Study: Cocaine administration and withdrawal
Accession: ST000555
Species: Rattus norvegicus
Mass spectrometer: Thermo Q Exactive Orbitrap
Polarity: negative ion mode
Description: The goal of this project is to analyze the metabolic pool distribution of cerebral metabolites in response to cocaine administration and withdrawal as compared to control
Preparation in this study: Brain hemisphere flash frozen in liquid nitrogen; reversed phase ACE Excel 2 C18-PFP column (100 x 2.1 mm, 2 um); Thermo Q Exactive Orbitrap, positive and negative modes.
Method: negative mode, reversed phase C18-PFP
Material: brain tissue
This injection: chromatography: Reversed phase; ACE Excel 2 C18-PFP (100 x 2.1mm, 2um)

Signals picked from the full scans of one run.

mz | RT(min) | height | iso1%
288.2 | 2.11 | 1.4e4 | 17
545.0 | 2.11 | 1.3e4 | -
551.3 | 2.11 | 1.1e4 | 32
845.0 | 2.11 | 9.8e3 | -
201.1 | 2.11 | 5.9e3 | -
707.2 | 2.11 | 5.7e3 | -
645.0 | 2.12 | 3.0e4 | 38
684.1 | 2.12 | 2.4e4 | 26
637.3 | 2.12 | 1.2e4 | -
682.4 | 2.12 | 1.2e4 | -
617.2 | 2.12 | 7.8e3 | -
616.3 | 2.12 | 7.1e3 | -
558.2 | 2.12 | 6.8e3 | -
719.3 | 2.12 | 6.2e3 | -
874.9 | 2.13 | 3.3e4 | 42
796.0 | 2.13 | 2.6e4 | 47
752.0 | 2.13 | 2.3e4 | 65
387.1 | 2.13 | 2.1e4 | -
481.2 | 2.13 | 1.1e4 | -
598.1 | 2.13 | 1.1e4 | 45
342.2 | 2.13 | 9.7e3 | 30
811.9 | 2.13 | 9.6e3 | -
940.1 | 2.13 | 8.5e3 | -
612.9 | 2.13 | 8.4e3 | -
378.2 | 2.13 | 8.4e3 | -
946.0 | 2.13 | 8.1e3 | -
698.8 | 2.13 | 7.4e3 | -
736.1 | 2.13 | 7.0e3 | -
256.2 | 2.13 | 5.9e3 | -
530.4 | 2.13 | 5.6e3 | -
353.2 | 2.14 | 2.1e4 | 30
153.1 | 2.14 | 2.1e4 | 17
315.2 | 2.14 | 2.0e4 | -
524.0 | 2.14 | 1.8e4 | 41
795.8 | 2.14 | 1.7e4 | 73
392.0 | 2.14 | 1.5e4 | 20
772.7 | 2.14 | 1.3e4 | -
726.3 | 2.14 | 9.1e3 | -
664.4 | 2.14 | 8.4e3 | -
394.1 | 2.14 | 7.7e3 | -
692.3 | 2.14 | 7.3e3 | -
688.0 | 2.14 | 7.1e3 | -
970.6 | 2.14 | 6.5e3 | -
800.8 | 2.14 | 6.3e3 | -
503.2 | 2.14 | 5.6e3 | -
859.4 | 2.14 | 3.1e4 | 56
650.4 | 2.14 | 1.8e4 | -
523.4 | 2.14 | 1.3e4 | -
415.1 | 2.14 | 1.3e4 | -
596.2 | 2.14 | 1.2e4 | -
454.2 | 2.14 | 1.1e4 | -
762.2 | 2.14 | 1.1e4 | 38
297.2 | 2.14 | 9.6e3 | -
625.0 | 2.14 | 9.5e3 | -
474.2 | 2.14 | 8.9e3 | -
316.2 | 2.14 | 8.9e3 | -
641.2 | 2.14 | 7.2e3 | -
719.8 | 2.14 | 7.2e3 | -
753.8 | 2.14 | 6.8e3 | -
681.3 | 2.14 | 6.3e3 | -
725.1 | 2.14 | 5.8e3 | -
275.2 | 2.15 | 2.2e4 | -
335.2 | 2.15 | 1.5e4 | -
647.3 | 2.15 | 1.4e4 | -
858.2 | 2.15 | 1.4e4 | -
438.3 | 2.15 | 1.2e4 | -
670.3 | 2.15 | 1.1e4 | -
330.2 | 2.15 | 1.0e4 | -
278.1 | 2.15 | 1.0e4 | -
828.4 | 2.15 | 1.0e4 | -
306.2 | 2.15 | 1.0e4 | -
121.1 | 2.15 | 9.7e3 | -
398.2 | 2.15 | 8.9e3 | -
953.9 | 2.15 | 8.6e3 | -
455.2 | 2.15 | 8.3e3 | -
659.6 | 2.15 | 8.0e3 | -
761.2 | 2.15 | 7.9e3 | -
283.3 | 2.15 | 7.8e3 | -
665.3 | 2.15 | 7.1e3 | -
768.2 | 2.15 | 6.6e3 | -
388.1 | 2.15 | 6.5e3 | -
853.2 | 2.15 | 6.1e3 | -
979.7 | 2.15 | 6.0e3 | -
802.9 | 2.15 | 5.5e3 | -
434.2 | 2.16 | 3.6e4 | -
349.2 | 2.16 | 1.7e4 | -
253.1 | 2.16 | 1.6e4 | -
568.1 | 2.16 | 1.3e4 | -
571.0 | 2.16 | 1.1e4 | -
587.9 | 2.16 | 1.1e4 | -
848.1 | 2.16 | 1.0e4 | -
660.2 | 2.16 | 1.0e4 | -
583.2 | 2.16 | 9.8e3 | -
854.1 | 2.16 | 9.7e3 | 50
231.2 | 2.16 | 8.7e3 | -
659.2 | 2.16 | 7.8e3 | -
304.0 | 2.16 | 7.8e3 | -
472.1 | 2.16 | 7.7e3 | -
620.2 | 2.16 | 7.6e3 | -
399.3 | 2.16 | 6.7e3 | -
644.2 | 2.16 | 6.6e3 | -
522.2 | 2.16 | 6.4e3 | -
403.2 | 2.16 | 6.4e3 | -
401.1 | 2.16 | 6.3e3 | -
850.2 | 2.16 | 5.9e3 | 67
887.9 | 2.16 | 5.9e3 | -
846.9 | 2.16 | 5.6e3 | -
287.2 | 2.16 | 5.6e3 | -
942.5 | 2.16 | 5.6e3 | -
638.3 | 2.16 | 2.9e4 | -
639.4 | 2.16 | 2.7e4 | 32
543.4 | 2.16 | 2.0e4 | -
473.2 | 2.16 | 1.8e4 | -
844.0 | 2.16 | 1.5e4 | 74
838.6 | 2.16 | 1.3e4 | -
355.2 | 2.16 | 1.2e4 | -
792.2 | 2.16 | 1.0e4 | -
314.2 | 2.16 | 9.9e3 | -
637.3 | 2.16 | 9.5e3 | -
646.7 | 2.16 | 8.7e3 | -
986.6 | 2.16 | 7.2e3 | -
374.2 | 2.16 | 7.1e3 | -
371.2 | 2.16 | 7.1e3 | -
843.2 | 2.16 | 7.1e3 | -
884.1 | 2.16 | 6.7e3 | -
389.2 | 2.16 | 6.5e3 | -
635.3 | 2.17 | 2.7e4 | 26
706.1 | 2.17 | 2.1e4 | 42
827.4 | 2.17 | 1.8e4 | -
339.3 | 2.17 | 1.3e4 | -
615.5 | 2.17 | 1.0e4 | -
384.1 | 2.17 | 9.8e3 | -
302.1 | 2.17 | 9.5e3 | -
651.3 | 2.17 | 9.2e3 | 54
116.1 | 2.17 | 8.1e3 | -
383.3 | 2.17 | 8.0e3 | -
467.1 | 2.17 | 7.8e3 | -
791.2 | 2.17 | 7.2e3 | -
769.5 | 2.17 | 7.2e3 | -
298.1 | 2.17 | 6.6e3 | -
376.2 | 2.17 | 6.0e3 | -
836.0 | 2.17 | 5.9e3 | -
627.8 | 2.17 | 5.9e3 | -
192.1 | 2.17 | 5.7e3 | -
178.1 | 2.18 | 3.2e4 | 17
840.2 | 2.18 | 2.0e4 | 43
562.2 | 2.18 | 1.9e4 | -
301.1 | 2.18 | 1.7e4 | -
610.7 | 2.18 | 1.5e4 | -
655.0 | 2.18 | 1.5e4 | 51
673.1 | 2.18 | 9.1e3 | 28
814.2 | 2.18 | 8.8e3 | -
324.2 | 2.18 | 8.4e3 | -
162.1 | 2.18 | 8.1e3 | -
878.1 | 2.18 | 8.0e3 | -
973.3 | 2.18 | 6.6e3 | -
680.2 | 2.18 | 6.5e3 | -
373.3 | 2.18 | 6.3e3 | -
856.3 | 2.18 | 6.2e3 | -
249.2 | 2.18 | 5.9e3 | -
775.3 | 2.18 | 5.9e3 | 79
504.4 | 2.18 | 5.8e3 | -
344.2 | 2.18 | 5.8e3 | -
445.1 | 2.18 | 2.3e4 | 35
505.0 | 2.18 | 2.1e4 | 44
551.2 | 2.18 | 1.9e4 | 28
724.1 | 2.18 | 1.6e4 | 44
502.2 | 2.18 | 1.0e4 | -
653.2 | 2.18 | 1.0e4 | -
444.1 | 2.18 | 7.8e3 | -
309.1 | 2.18 | 7.1e3 | -
281.2 | 2.18 | 6.9e3 | -
582.1 | 2.18 | 6.7e3 | -
370.1 | 2.18 | 6.6e3 | -
336.1 | 2.18 | 6.5e3 | -
897.1 | 2.18 | 6.3e3 | -
861.2 | 2.18 | 6.2e3 | 81
464.1 | 2.18 | 6.1e3 | -
527.1 | 2.18 | 6.1e3 | -
386.3 | 2.18 | 5.5e3 | -
260.2 | 2.19 | 2.8e4 | 19
463.3 | 2.19 | 7.5e3 | -
328.2 | 2.19 | 6.4e3 | -
420.2 | 2.20 | 2.3e4 | 24
926.3 | 2.20 | 1.1e4 | -
265.2 | 2.20 | 1.1e4 | -
580.1 | 2.20 | 7.6e3 | 52
288.2 | 2.21 | 1.1e4 | -
654.0 | 2.21 | 1.8e4 | -
297.1 | 2.21 | 1.7e4 | -
712.9 | 2.22 | 1.5e4 | -
719.2 | 2.23 | 1.7e4 | 68
458.1 | 2.23 | 1.5e4 | 32
461.1 | 2.23 | 1.4e4 | 36
368.2 | 2.23 | 7.8e3 | -
363.2 | 2.23 | 5.7e3 | -
772.2 | 2.23 | 5.6e3 | -
460.2 | 2.24 | 8.4e3 | -
731.0 | 2.24 | 5.9e3 | -
741.1 | 2.24 | 5.8e3 | 48
